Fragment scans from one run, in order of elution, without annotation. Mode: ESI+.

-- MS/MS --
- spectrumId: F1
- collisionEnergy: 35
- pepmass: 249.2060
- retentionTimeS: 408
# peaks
	232.123 = 0.02
	231.063 = 0.21
	221.115 = 0.02
	205.038 = 0.05
	203.053 = 0.04
	174.920 = 0.09
	173.018 = 1.00
	117.071 = 0.11
	115.147 = 0.27
	101.029 = 0.05

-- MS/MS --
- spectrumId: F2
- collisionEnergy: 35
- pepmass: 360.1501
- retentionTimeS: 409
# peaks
	350.965 = 0.12
	342.684 = 0.97
	341.671 = 0.36
	331.941 = 0.11
	324.896 = 1.00
	324.204 = 0.29
	307.005 = 0.21
	288.834 = 0.12
	197.912 = 0.09
	162.859 = 0.09

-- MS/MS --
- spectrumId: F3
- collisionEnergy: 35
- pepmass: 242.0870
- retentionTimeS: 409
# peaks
	224.992 = 0.49
	224.019 = 1.00
	207.089 = 0.11
	198.244 = 0.03
	188.928 = 0.14

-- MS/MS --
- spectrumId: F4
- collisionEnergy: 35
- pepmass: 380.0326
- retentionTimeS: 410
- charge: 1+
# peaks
	311.999 = 1.00
	311.224 = 0.22
	310.035 = 0.04

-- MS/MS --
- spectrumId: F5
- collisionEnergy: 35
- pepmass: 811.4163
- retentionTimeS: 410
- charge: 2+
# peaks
	1165.527 = 0.18
	1164.523 = 0.24
	793.202 = 0.11
	788.134 = 0.24
	737.012 = 1.00
	736.358 = 0.70
	722.652 = 0.17
	680.973 = 0.19
	680.073 = 0.69
	666.052 = 0.18

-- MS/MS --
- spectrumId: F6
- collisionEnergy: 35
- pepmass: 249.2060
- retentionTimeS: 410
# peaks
	232.071 = 0.04
	231.067 = 0.35
	220.935 = 0.03
	205.057 = 0.08
	175.147 = 0.07
	173.019 = 1.00
	148.042 = 0.09
	117.102 = 0.14
	115.032 = 0.34
	101.037 = 0.06

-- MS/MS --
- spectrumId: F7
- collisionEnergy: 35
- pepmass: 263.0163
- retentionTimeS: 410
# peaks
	245.203 = 1.00
	228.034 = 0.16
	227.056 = 0.22
	217.115 = 0.10
	203.114 = 0.08
	187.059 = 0.03
	185.079 = 0.08
	174.142 = 0.03
	148.177 = 0.06
	130.146 = 0.07

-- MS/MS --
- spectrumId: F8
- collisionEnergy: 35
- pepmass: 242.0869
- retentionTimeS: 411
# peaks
	224.818 = 0.45
	223.977 = 1.00
	206.823 = 0.15
	206.060 = 0.05
	198.197 = 0.06
	196.087 = 0.03
	189.122 = 0.08
	180.197 = 0.04
	110.092 = 0.02

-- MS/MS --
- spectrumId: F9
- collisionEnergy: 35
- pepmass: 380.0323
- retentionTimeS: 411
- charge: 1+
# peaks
	312.017 = 1.00
	311.260 = 0.23
	310.158 = 0.04

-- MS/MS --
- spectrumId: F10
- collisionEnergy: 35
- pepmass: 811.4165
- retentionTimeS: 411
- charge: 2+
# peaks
	1165.578 = 0.11
	1164.590 = 0.15
	1065.579 = 0.08
	788.140 = 0.17
	737.565 = 0.19
	736.665 = 1.00
	722.652 = 0.16
	681.074 = 0.08
	680.142 = 0.45
	666.023 = 0.12

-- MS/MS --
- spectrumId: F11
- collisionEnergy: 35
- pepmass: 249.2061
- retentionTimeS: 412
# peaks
	231.059 = 0.26
	205.035 = 0.03
	203.205 = 0.04
	175.121 = 0.07
	173.025 = 1.00
	148.005 = 0.08
	116.984 = 0.12
	114.950 = 0.32
	101.063 = 0.05

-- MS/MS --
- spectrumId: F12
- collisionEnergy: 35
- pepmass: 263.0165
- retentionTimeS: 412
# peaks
	245.087 = 1.00
	228.075 = 0.20
	227.124 = 0.36
	217.076 = 0.28
	209.037 = 0.06
	203.115 = 0.09
	199.101 = 0.07
	185.146 = 0.06
	147.188 = 0.14
	130.090 = 0.08

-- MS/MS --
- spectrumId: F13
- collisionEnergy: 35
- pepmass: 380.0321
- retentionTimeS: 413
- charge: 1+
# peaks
	311.983 = 1.00

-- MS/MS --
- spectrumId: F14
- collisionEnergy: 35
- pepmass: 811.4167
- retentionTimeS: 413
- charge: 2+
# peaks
	1221.567 = 0.07
	1165.565 = 0.09
	1164.529 = 0.17
	788.563 = 0.11
	787.864 = 0.10
	737.488 = 0.17
	736.587 = 1.00
	722.628 = 0.12
	681.034 = 0.10
	680.103 = 0.46

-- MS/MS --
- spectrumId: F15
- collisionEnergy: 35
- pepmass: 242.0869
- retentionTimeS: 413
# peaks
	233.168 = 0.06
	224.966 = 0.49
	223.997 = 1.00
	214.062 = 0.03
	210.025 = 0.06
	206.908 = 0.14
	206.161 = 0.03
	198.153 = 0.08
	188.996 = 0.16
	180.123 = 0.05

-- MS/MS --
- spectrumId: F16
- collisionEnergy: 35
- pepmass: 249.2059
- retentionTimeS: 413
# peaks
	231.045 = 0.36
	204.952 = 0.03
	191.124 = 0.03
	175.167 = 0.07
	173.127 = 1.00
	170.101 = 0.04
	148.080 = 0.15
	117.098 = 0.13
	115.073 = 0.39
	101.013 = 0.09

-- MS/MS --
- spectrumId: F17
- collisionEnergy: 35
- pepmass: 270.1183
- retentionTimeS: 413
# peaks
	253.963 = 0.43
	253.181 = 0.20
	252.196 = 0.54
	251.266 = 0.71
	241.849 = 1.00
	227.145 = 0.18
	224.011 = 0.39
	214.145 = 0.19
	204.055 = 0.30
	182.166 = 0.17

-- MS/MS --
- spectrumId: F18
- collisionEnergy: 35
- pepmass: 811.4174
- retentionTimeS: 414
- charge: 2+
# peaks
	1222.490 = 0.08
	1165.575 = 0.15
	1164.545 = 0.11
	788.201 = 0.18
	737.593 = 0.27
	736.656 = 1.00
	722.745 = 0.15
	681.015 = 0.11
	680.150 = 0.48
	666.139 = 0.13

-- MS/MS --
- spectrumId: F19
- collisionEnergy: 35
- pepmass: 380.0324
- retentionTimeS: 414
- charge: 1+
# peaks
	311.945 = 1.00

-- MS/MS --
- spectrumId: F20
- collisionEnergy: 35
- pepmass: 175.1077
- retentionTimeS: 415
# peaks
	158.080 = 0.02
	157.166 = 0.25
	128.999 = 0.72
	116.146 = 0.03
	112.024 = 1.00
	70.092 = 0.03

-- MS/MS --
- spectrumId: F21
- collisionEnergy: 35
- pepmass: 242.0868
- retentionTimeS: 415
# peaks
	233.257 = 0.09
	224.939 = 0.34
	224.026 = 1.00
	214.203 = 0.13
	212.041 = 0.06
	209.992 = 0.12
	198.187 = 0.12
	196.234 = 0.10
	189.018 = 0.14
	179.990 = 0.08

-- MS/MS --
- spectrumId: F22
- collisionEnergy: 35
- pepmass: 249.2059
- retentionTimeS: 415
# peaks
	231.061 = 0.47
	213.073 = 0.05
	204.960 = 0.08
	175.098 = 0.08
	173.051 = 1.00
	169.995 = 0.04
	148.100 = 0.19
	117.059 = 0.12
	115.037 = 0.33
	101.113 = 0.06

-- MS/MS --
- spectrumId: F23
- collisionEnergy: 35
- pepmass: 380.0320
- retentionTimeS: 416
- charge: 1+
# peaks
	311.889 = 1.00

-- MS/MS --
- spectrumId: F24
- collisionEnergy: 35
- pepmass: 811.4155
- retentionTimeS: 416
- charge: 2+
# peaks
	1165.544 = 0.16
	1164.551 = 0.24
	793.342 = 0.13
	788.061 = 0.32
	737.021 = 1.00
	736.306 = 0.85
	722.622 = 0.23
	680.559 = 0.54
	679.844 = 0.42
	666.110 = 0.18

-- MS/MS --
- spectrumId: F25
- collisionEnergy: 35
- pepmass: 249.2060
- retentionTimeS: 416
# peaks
	231.057 = 0.37
	204.979 = 0.05
	203.143 = 0.03
	175.095 = 0.08
	173.058 = 1.00
	170.041 = 0.03
	148.071 = 0.10
	117.073 = 0.15
	114.997 = 0.31
	101.080 = 0.07

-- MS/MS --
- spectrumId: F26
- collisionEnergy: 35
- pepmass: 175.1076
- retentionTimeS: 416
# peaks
	157.095 = 0.24
	129.026 = 0.72
	115.127 = 0.03
	112.050 = 1.00
	70.069 = 0.03

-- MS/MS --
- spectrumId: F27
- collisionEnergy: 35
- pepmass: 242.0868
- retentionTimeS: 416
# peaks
	232.810 = 0.17
	224.980 = 0.13
	224.120 = 1.00
	211.865 = 0.11
	209.973 = 0.54
	207.015 = 0.11
	197.969 = 0.13
	196.096 = 0.30
	185.126 = 0.11
	154.023 = 0.16

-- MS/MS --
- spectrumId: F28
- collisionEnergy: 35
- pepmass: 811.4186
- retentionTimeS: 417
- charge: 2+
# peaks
	1165.572 = 0.12
	1164.528 = 0.16
	801.720 = 0.07
	788.087 = 0.19
	737.564 = 0.14
	736.605 = 1.00
	722.657 = 0.13
	680.517 = 0.31
	679.810 = 0.28
	666.091 = 0.11

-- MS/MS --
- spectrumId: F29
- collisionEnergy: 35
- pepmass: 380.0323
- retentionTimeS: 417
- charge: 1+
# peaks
	311.935 = 1.00

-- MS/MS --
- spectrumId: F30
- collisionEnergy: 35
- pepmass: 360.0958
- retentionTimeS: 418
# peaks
	343.180 = 0.03
	342.198 = 0.13
	341.154 = 0.12
	324.957 = 0.06
	295.741 = 0.03
	271.740 = 0.04
	227.024 = 0.03
	198.053 = 0.08
	136.011 = 1.00
	119.027 = 0.48

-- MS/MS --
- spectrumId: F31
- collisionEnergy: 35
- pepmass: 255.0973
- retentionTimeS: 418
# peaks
	123.031 = 1.00

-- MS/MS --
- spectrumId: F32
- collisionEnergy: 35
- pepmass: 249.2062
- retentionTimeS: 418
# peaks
	231.036 = 0.20
	208.050 = 0.03
	205.072 = 0.06
	203.084 = 0.02
	175.031 = 0.11
	173.033 = 1.00
	148.029 = 0.03
	117.019 = 0.12
	115.010 = 0.29
	101.105 = 0.06

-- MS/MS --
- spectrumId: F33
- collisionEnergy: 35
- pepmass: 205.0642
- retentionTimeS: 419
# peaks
	187.943 = 1.00
	159.051 = 0.85

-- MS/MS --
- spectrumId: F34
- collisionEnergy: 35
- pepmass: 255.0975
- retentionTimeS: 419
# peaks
	123.034 = 1.00

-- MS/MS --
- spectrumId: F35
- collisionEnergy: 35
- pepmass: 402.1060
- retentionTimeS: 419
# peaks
	386.037 = 0.12
	385.004 = 0.09
	384.229 = 0.08
	360.958 = 0.08
	316.038 = 0.12
	287.995 = 1.00
	274.100 = 0.08
	272.327 = 0.11
	270.223 = 0.28
	194.912 = 0.08

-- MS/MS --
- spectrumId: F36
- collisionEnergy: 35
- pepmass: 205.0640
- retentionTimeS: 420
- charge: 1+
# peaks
	188.026 = 1.00
	159.083 = 0.94

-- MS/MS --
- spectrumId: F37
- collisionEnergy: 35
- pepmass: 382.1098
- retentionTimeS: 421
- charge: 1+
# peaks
	364.071 = 0.14
	346.336 = 0.06
	314.042 = 1.00
	312.965 = 0.03
	295.209 = 0.03
	291.791 = 0.05
	274.002 = 0.04
	261.230 = 0.06
	205.092 = 0.39
	162.055 = 0.05

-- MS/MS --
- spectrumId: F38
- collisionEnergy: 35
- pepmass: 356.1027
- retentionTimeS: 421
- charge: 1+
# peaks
	268.092 = 0.04
	267.188 = 0.03
	179.019 = 0.87
	178.046 = 1.00
	156.105 = 0.03

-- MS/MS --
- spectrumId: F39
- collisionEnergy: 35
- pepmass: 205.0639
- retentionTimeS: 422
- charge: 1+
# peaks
	188.012 = 1.00
	159.052 = 0.92

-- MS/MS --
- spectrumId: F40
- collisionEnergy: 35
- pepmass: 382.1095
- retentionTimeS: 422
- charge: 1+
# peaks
	364.069 = 0.30
	346.692 = 0.06
	313.967 = 1.00
	313.227 = 0.11
	312.063 = 0.03
	308.050 = 0.04
	292.090 = 0.06
	261.237 = 0.03
	258.905 = 0.04
	205.157 = 0.43

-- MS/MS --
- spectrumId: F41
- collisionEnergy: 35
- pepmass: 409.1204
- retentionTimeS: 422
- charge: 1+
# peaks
	350.838 = 0.03
	319.008 = 1.00
	228.946 = 0.15
	205.132 = 0.16

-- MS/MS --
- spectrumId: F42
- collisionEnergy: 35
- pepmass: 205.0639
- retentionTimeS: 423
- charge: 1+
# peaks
	188.000 = 1.00
	159.023 = 0.92

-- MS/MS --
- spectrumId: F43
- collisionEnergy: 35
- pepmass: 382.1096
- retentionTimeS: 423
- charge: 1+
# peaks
	364.000 = 0.20
	349.866 = 0.03
	336.093 = 0.03
	318.133 = 0.03
	313.941 = 1.00
	292.031 = 0.08
	277.297 = 0.02
	261.068 = 0.03
	259.183 = 0.03
	205.140 = 0.20

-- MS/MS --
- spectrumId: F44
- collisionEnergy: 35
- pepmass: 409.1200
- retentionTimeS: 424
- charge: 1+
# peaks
	350.916 = 0.05
	318.938 = 1.00
	307.036 = 0.03
	229.054 = 0.13
	205.112 = 0.10

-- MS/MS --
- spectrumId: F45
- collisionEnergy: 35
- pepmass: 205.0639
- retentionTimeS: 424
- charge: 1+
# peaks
	187.996 = 1.00
	159.086 = 0.91

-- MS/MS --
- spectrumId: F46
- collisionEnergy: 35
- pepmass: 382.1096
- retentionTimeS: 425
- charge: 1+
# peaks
	364.026 = 0.21
	350.254 = 0.02
	313.913 = 1.00
	312.903 = 0.08
	292.098 = 0.02
	205.118 = 0.55
	159.185 = 0.02

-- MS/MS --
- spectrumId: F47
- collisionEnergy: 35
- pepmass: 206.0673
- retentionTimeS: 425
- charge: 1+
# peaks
	189.033 = 1.00
	188.087 = 0.10
	160.029 = 0.87
	159.136 = 0.21

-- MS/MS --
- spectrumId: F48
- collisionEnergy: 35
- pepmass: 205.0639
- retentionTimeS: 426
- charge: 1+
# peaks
	188.080 = 0.98
	159.081 = 1.00

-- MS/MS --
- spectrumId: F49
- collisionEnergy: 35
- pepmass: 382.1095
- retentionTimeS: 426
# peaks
	363.919 = 0.12
	313.868 = 1.00
	205.132 = 0.04

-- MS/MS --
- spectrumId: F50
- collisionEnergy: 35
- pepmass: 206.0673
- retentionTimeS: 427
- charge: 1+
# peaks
	189.058 = 1.00
	188.188 = 0.10
	160.058 = 0.90
	159.153 = 0.18

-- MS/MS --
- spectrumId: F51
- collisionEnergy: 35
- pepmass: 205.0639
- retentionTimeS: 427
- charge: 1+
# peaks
	188.003 = 1.00
	159.081 = 1.00

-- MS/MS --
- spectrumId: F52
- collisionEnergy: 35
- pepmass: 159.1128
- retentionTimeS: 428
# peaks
	150.150 = 0.02
	143.102 = 0.02
	142.089 = 0.23
	141.054 = 0.76
	131.020 = 0.11
	117.105 = 0.05
	116.138 = 1.00
	114.985 = 0.11

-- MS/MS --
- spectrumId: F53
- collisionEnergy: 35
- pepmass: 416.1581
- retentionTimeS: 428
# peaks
	399.078 = 0.39
	397.999 = 1.00
	370.337 = 0.42
	347.931 = 0.22
	329.099 = 0.25
	327.673 = 0.32
	325.999 = 0.20
	281.946 = 0.50
	271.304 = 0.26
	217.114 = 0.31

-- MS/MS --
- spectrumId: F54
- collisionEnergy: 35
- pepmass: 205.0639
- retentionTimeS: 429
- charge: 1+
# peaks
	188.030 = 1.00
	159.052 = 0.88

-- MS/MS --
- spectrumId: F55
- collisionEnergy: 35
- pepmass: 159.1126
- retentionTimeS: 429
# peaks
	142.095 = 0.14
	141.044 = 1.00
	131.145 = 0.05
	117.111 = 0.05
	116.017 = 0.64
	115.041 = 0.06
	114.096 = 0.03
	112.946 = 0.05
	76.963 = 0.02

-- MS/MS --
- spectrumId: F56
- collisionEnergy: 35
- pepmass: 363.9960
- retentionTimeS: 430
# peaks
	347.037 = 0.13
	346.162 = 0.39
	320.024 = 1.00
	303.988 = 0.39
	301.909 = 0.14
	298.302 = 0.17
	273.997 = 0.42
	256.009 = 0.12
	230.070 = 0.09
	152.057 = 0.82

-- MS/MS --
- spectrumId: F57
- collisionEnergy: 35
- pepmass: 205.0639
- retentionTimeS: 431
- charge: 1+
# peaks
	188.126 = 1.00
	159.056 = 0.90

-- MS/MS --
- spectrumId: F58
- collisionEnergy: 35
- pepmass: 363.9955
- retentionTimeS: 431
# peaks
	347.210 = 0.31
	346.190 = 0.58
	328.987 = 0.24
	319.955 = 1.00
	304.034 = 0.34
	300.309 = 0.12
	298.297 = 0.24
	274.065 = 0.43
	230.052 = 0.12
	152.127 = 1.00

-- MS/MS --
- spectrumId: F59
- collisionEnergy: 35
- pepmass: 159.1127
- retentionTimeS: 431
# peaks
	142.067 = 0.11
	141.129 = 1.00
	136.150 = 0.04
	131.039 = 0.19
	117.130 = 0.10
	116.087 = 0.48
	115.006 = 0.10

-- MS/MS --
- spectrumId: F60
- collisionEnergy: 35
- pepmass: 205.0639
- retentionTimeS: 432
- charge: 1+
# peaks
	188.031 = 1.00
	159.079 = 1.00

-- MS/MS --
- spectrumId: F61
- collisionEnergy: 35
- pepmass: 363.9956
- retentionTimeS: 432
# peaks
	347.184 = 0.14
	346.023 = 0.48
	329.113 = 0.18
	320.032 = 0.94
	303.984 = 0.33
	301.902 = 0.16
	299.340 = 0.17
	298.285 = 0.12
	274.033 = 0.30
	152.065 = 1.00

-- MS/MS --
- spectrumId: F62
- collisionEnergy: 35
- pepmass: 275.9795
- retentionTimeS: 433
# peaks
	258.214 = 0.26
	248.122 = 0.09
	231.850 = 0.14
	230.089 = 0.30
	218.979 = 0.04
	214.116 = 0.05
	204.035 = 1.00
	203.169 = 0.16
	188.064 = 0.05
	186.007 = 0.13

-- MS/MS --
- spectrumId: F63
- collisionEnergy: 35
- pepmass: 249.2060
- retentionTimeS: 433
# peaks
	230.928 = 0.10
	205.033 = 0.04
	203.036 = 0.07
	175.114 = 0.06
	173.065 = 1.00
	159.139 = 0.02
	133.088 = 0.03
	117.072 = 0.10
	115.076 = 0.36
	101.132 = 0.05

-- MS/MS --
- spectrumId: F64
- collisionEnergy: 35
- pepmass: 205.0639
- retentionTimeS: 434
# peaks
	187.998 = 1.00
	159.094 = 0.89

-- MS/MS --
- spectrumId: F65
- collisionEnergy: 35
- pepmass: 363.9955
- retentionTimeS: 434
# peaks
	347.031 = 0.22
	346.083 = 0.50
	320.027 = 1.00
	317.996 = 0.15
	304.081 = 0.17
	299.301 = 0.44
	298.185 = 0.31
	297.015 = 0.16
	273.991 = 0.39
	152.061 = 1.00

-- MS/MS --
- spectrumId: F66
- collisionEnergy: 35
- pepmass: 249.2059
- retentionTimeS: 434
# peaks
	230.945 = 0.10
	205.059 = 0.04
	202.962 = 0.05
	174.982 = 0.07
	173.089 = 1.00
	133.027 = 0.02
	117.095 = 0.14
	114.973 = 0.33
	101.014 = 0.06

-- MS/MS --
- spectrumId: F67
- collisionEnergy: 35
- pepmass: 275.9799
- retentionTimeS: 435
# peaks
	257.976 = 0.27
	257.177 = 0.10
	248.077 = 0.14
	232.027 = 0.12
	229.928 = 0.54
	213.969 = 0.09
	211.957 = 0.05
	204.020 = 1.00
	203.009 = 0.32
	186.002 = 0.08

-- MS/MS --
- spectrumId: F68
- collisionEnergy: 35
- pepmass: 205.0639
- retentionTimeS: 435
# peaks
	188.081 = 1.00
	159.069 = 0.97

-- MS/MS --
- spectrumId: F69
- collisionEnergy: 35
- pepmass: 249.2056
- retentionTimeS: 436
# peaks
	230.948 = 0.09
	204.958 = 0.03
	202.967 = 0.03
	175.121 = 0.05
	173.047 = 1.00
	133.074 = 0.03
	117.115 = 0.13
	101.075 = 0.06

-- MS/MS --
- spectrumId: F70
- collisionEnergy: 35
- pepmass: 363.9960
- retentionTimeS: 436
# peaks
	346.878 = 0.20
	346.102 = 0.50
	335.975 = 0.22
	320.018 = 0.66
	304.023 = 0.21
	301.907 = 0.58
	299.317 = 0.55
	298.364 = 0.45
	274.016 = 0.54
	152.086 = 1.00

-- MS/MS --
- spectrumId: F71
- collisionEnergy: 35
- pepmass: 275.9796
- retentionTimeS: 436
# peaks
	257.806 = 0.28
	248.073 = 0.07
	246.160 = 0.05
	231.939 = 0.09
	230.069 = 0.42
	214.162 = 0.04
	204.036 = 1.00
	203.116 = 0.37
	188.057 = 0.05
	186.078 = 0.11

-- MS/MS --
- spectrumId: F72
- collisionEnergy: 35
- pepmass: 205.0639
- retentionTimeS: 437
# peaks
	188.031 = 1.00
	159.058 = 0.96

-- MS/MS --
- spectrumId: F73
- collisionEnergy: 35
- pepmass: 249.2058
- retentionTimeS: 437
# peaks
	231.068 = 0.08
	205.019 = 0.04
	203.039 = 0.04
	174.881 = 0.06
	172.986 = 1.00
	117.086 = 0.12
	115.151 = 0.24
	101.041 = 0.06

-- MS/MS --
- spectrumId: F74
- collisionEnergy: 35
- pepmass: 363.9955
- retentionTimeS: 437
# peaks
	347.381 = 0.23
	346.198 = 0.34
	320.141 = 1.00
	319.302 = 0.32
	304.055 = 0.59
	299.229 = 0.45
	298.371 = 0.30
	273.930 = 0.66
	231.066 = 0.27
	152.114 = 0.73

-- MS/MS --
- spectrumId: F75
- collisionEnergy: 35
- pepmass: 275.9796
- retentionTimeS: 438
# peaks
	258.009 = 0.18
	257.296 = 0.13
	248.167 = 0.12
	231.966 = 0.13
	229.939 = 0.42
	214.060 = 0.06
	203.992 = 1.00
	203.098 = 0.27
	188.202 = 0.05
	186.058 = 0.14

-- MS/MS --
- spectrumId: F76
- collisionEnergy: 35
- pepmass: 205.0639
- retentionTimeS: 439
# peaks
	188.024 = 1.00
	159.048 = 0.97

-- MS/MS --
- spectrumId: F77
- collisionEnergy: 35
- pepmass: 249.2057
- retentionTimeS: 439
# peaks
	230.942 = 0.08
	204.999 = 0.02
	203.074 = 0.02
	174.986 = 0.07
	173.021 = 1.00
	133.072 = 0.02
	117.104 = 0.12
	114.966 = 0.33
	101.031 = 0.08

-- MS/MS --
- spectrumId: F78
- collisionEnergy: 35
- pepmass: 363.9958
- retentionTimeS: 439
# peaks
	346.211 = 0.23
	345.410 = 0.40
	319.930 = 0.49
	318.012 = 0.36
	304.116 = 0.36
	299.928 = 0.27
	299.067 = 0.90
	274.073 = 0.53
	230.112 = 0.21
	152.083 = 1.00

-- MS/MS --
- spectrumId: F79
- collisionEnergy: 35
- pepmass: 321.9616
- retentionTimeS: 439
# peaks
	304.042 = 0.04
	277.941 = 1.00
	259.993 = 0.04

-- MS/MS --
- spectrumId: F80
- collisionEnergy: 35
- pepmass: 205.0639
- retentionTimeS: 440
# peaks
	188.033 = 1.00
	159.088 = 0.96

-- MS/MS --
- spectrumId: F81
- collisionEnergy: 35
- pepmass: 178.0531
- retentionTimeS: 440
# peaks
	160.044 = 0.04
	143.007 = 0.03
	136.062 = 0.02
	88.055 = 1.00

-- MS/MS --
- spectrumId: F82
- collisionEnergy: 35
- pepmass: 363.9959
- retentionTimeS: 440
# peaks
	347.184 = 0.30
	346.118 = 0.78
	320.020 = 0.95
	318.062 = 0.24
	304.034 = 0.44
	301.764 = 0.22
	299.329 = 0.44
	298.367 = 0.30
	274.043 = 0.33
	152.038 = 1.00

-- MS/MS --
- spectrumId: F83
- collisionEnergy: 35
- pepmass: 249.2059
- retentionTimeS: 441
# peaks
	230.887 = 0.10
	205.065 = 0.03
	203.088 = 0.03
	175.042 = 0.09
	173.085 = 1.00
	117.083 = 0.16
	115.027 = 0.34
	101.125 = 0.06

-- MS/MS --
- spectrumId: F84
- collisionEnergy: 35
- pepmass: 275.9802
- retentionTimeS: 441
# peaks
	257.780 = 0.28
	248.001 = 0.17
	233.139 = 0.06
	231.983 = 0.09
	229.987 = 0.53
	211.964 = 0.06
	203.946 = 1.00
	203.211 = 0.27
	188.086 = 0.08
	185.977 = 0.13

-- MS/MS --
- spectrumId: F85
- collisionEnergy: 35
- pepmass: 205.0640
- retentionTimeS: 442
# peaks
	188.034 = 1.00
	159.059 = 0.91

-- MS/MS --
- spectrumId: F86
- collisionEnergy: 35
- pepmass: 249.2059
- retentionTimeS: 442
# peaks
	231.021 = 0.09
	175.099 = 0.07
	172.993 = 1.00
	117.073 = 0.10
	115.001 = 0.28
	101.099 = 0.07

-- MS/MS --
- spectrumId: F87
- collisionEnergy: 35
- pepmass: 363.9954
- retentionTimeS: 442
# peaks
	346.060 = 0.61
	345.073 = 0.20
	320.080 = 0.35
	319.249 = 0.22
	317.922 = 0.52
	299.251 = 0.43
	273.951 = 0.22
	231.058 = 0.20
	229.984 = 0.22
	152.173 = 1.00

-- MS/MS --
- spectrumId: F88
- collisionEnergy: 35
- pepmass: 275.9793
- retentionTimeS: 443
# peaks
	257.953 = 0.20
	257.219 = 0.09
	248.112 = 0.07
	232.082 = 0.15
	230.096 = 0.28
	229.288 = 0.10
	214.063 = 0.07
	204.000 = 1.00
	203.178 = 0.16
	185.936 = 0.07

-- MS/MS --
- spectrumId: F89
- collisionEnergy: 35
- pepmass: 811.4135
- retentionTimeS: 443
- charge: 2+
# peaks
	1165.573 = 0.11
	1164.577 = 0.16
	794.003 = 0.07
	788.083 = 0.16
	737.461 = 0.26
	736.610 = 1.00
	722.712 = 0.10
	681.027 = 0.09
	680.102 = 0.42
	666.551 = 0.11

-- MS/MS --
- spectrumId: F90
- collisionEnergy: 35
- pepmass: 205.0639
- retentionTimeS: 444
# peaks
	187.996 = 1.00
	159.084 = 0.96

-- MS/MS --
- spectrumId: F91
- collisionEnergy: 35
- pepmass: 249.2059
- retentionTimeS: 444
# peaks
	231.040 = 0.09
	205.045 = 0.03
	203.060 = 0.02
	175.110 = 0.06
	173.007 = 1.00
	117.068 = 0.13
	115.088 = 0.36
	101.019 = 0.06

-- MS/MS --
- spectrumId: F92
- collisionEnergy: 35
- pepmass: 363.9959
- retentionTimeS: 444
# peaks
	345.848 = 0.64
	319.925 = 0.81
	318.069 = 0.35
	304.051 = 0.49
	299.284 = 0.30
	298.206 = 0.35
	276.123 = 0.19
	273.978 = 1.00
	257.908 = 0.20
	152.122 = 0.78

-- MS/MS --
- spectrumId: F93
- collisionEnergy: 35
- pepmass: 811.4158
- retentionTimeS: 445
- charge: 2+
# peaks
	1165.500 = 0.09
	1164.534 = 0.16
	793.637 = 0.08
	788.103 = 0.17
	737.463 = 0.16
	736.554 = 1.00
	722.589 = 0.12
	680.571 = 0.24
	679.848 = 0.28
	666.137 = 0.12

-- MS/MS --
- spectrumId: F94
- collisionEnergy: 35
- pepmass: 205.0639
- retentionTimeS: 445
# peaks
	188.011 = 1.00
	159.057 = 0.92

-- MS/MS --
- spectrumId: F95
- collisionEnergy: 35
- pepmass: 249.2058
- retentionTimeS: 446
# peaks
	230.956 = 0.08
	175.093 = 0.07
	173.039 = 1.00
	116.994 = 0.12
	115.017 = 0.35
	101.136 = 0.07

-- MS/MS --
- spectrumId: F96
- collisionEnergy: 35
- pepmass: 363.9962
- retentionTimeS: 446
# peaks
	345.948 = 1.00
	345.275 = 0.28
	335.719 = 0.26
	320.141 = 0.26
	319.324 = 0.24
	316.193 = 0.17
	303.873 = 0.22
	302.023 = 0.18
	274.048 = 0.64
	152.106 = 0.70

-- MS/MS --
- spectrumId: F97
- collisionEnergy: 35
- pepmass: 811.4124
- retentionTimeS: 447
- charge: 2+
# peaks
	1221.559 = 0.07
	1165.536 = 0.10
	1164.561 = 0.20
	788.078 = 0.18
	737.474 = 0.20
	736.554 = 1.00
	722.623 = 0.12
	680.473 = 0.33
	679.857 = 0.26
	665.805 = 0.07

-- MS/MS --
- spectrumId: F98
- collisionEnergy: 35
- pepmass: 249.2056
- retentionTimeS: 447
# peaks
	231.116 = 0.07
	204.951 = 0.02
	203.103 = 0.03
	174.950 = 0.08
	172.998 = 1.00
	132.903 = 0.02
	117.088 = 0.12
	114.995 = 0.31
	100.995 = 0.06

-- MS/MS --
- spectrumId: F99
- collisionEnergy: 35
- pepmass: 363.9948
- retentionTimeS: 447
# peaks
	346.059 = 1.00
	345.392 = 0.54
	320.025 = 0.73
	317.944 = 0.29
	303.875 = 0.51
	301.809 = 0.35
	291.797 = 0.64
	273.981 = 0.84
	271.791 = 0.76
	152.120 = 0.59

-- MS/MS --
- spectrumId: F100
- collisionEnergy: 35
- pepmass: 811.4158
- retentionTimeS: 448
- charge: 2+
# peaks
	1165.522 = 0.15
	1164.515 = 0.24
	801.683 = 0.12
	788.144 = 0.26
	737.090 = 1.00
	736.317 = 0.83
	722.583 = 0.17
	680.516 = 0.45
	679.834 = 0.36
	666.030 = 0.19

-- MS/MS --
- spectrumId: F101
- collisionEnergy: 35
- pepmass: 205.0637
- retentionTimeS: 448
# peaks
	187.993 = 1.00
	159.067 = 0.89

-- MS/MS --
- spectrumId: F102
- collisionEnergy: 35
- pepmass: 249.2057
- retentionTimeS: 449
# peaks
	230.967 = 0.09
	205.069 = 0.04
	203.023 = 0.04
	187.119 = 0.03
	174.972 = 0.07
	173.041 = 1.00
	117.156 = 0.15
	115.003 = 0.31
	101.056 = 0.07

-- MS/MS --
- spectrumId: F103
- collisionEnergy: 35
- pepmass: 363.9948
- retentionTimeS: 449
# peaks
	346.015 = 0.89
	345.131 = 0.31
	334.017 = 0.43
	320.016 = 0.72
	305.199 = 0.40
	303.824 = 0.32
	273.980 = 1.00
	248.161 = 0.26
	218.114 = 0.27
	152.152 = 0.74

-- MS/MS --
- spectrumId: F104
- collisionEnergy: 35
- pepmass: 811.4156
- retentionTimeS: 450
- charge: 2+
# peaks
	1165.551 = 0.11
	1164.579 = 0.16
	793.178 = 0.09
	788.653 = 0.09
	787.894 = 0.11
	737.531 = 0.23
	736.548 = 1.00
	722.678 = 0.10
	680.598 = 0.29
	679.870 = 0.25

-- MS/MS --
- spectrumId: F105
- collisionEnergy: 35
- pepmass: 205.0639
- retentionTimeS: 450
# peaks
	187.965 = 1.00
	159.077 = 0.94

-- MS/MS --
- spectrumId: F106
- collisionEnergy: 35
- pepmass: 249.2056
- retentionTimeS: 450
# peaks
	230.939 = 0.08
	205.045 = 0.03
	202.992 = 0.02
	174.964 = 0.09
	173.080 = 1.00
	132.994 = 0.02
	117.118 = 0.14
	115.057 = 0.35
	101.010 = 0.08

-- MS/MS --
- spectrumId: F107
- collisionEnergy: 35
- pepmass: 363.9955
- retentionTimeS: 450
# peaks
	345.811 = 1.00
	344.006 = 0.22
	328.051 = 0.12
	320.073 = 0.38
	318.115 = 0.20
	317.278 = 0.13
	303.958 = 0.21
	302.044 = 0.19
	273.986 = 0.53
	152.166 = 0.48

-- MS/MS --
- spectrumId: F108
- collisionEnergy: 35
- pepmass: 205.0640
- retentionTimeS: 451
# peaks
	188.033 = 1.00
	159.066 = 0.90

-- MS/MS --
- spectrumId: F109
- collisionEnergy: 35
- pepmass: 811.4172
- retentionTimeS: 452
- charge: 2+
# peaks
	1165.553 = 0.09
	1164.526 = 0.14
	793.282 = 0.08
	788.105 = 0.16
	737.494 = 0.18
	736.642 = 1.00
	722.625 = 0.12
	681.080 = 0.11
	680.071 = 0.48
	666.078 = 0.11

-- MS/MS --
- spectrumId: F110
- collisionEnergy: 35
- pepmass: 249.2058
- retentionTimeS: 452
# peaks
	230.935 = 0.13
	205.069 = 0.04
	203.053 = 0.02
	175.046 = 0.08
	173.011 = 1.00
	132.922 = 0.02
	117.130 = 0.12
	114.984 = 0.35
	101.060 = 0.07

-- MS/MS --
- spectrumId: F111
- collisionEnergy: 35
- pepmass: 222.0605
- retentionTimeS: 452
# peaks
	204.991 = 0.14
	204.089 = 0.13
	186.824 = 1.00
	169.113 = 0.08
	152.164 = 0.07
	113.006 = 0.10

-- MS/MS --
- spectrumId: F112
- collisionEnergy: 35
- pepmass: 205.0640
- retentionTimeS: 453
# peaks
	188.037 = 1.00
	159.087 = 0.92

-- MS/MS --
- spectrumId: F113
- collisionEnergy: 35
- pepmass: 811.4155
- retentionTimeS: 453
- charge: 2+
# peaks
	1165.569 = 0.10
	1164.546 = 0.19
	788.134 = 0.23
	737.589 = 0.20
	736.599 = 1.00
	723.123 = 0.09
	722.338 = 0.10
	680.956 = 0.13
	680.121 = 0.56
	665.871 = 0.09

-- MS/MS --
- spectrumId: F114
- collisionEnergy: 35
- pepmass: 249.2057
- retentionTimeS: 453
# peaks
	230.982 = 0.10
	203.043 = 0.03
	175.038 = 0.07
	173.036 = 1.00
	116.996 = 0.13
	114.950 = 0.31
	101.131 = 0.06

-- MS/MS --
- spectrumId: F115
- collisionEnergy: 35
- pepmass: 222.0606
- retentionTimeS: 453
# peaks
	204.795 = 0.16
	203.982 = 0.10
	186.906 = 1.00
	169.082 = 0.10
	152.192 = 0.08
	113.093 = 0.07

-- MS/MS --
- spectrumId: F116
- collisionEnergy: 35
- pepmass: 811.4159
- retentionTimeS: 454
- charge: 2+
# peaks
	1165.538 = 0.11
	1164.483 = 0.16
	788.608 = 0.13
	787.825 = 0.12
	737.499 = 0.23
	736.600 = 1.00
	723.077 = 0.11
	681.012 = 0.12
	680.086 = 0.60
	666.084 = 0.13

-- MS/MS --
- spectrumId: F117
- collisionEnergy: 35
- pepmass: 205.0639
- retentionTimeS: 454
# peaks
	188.042 = 1.00
	159.083 = 1.00

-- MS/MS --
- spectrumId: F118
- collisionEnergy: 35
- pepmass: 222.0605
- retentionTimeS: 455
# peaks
	204.956 = 0.13
	204.148 = 0.15
	186.889 = 1.00
	169.056 = 0.08
	152.073 = 0.09
	112.994 = 0.09

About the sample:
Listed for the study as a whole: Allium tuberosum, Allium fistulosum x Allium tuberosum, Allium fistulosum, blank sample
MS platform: LTQ-FT (Thermo Fisher Scientific)
This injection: tissue: leaf; organism: Allium fistulosum x Allium tuberosum; cultivar: Nakamidori
Project: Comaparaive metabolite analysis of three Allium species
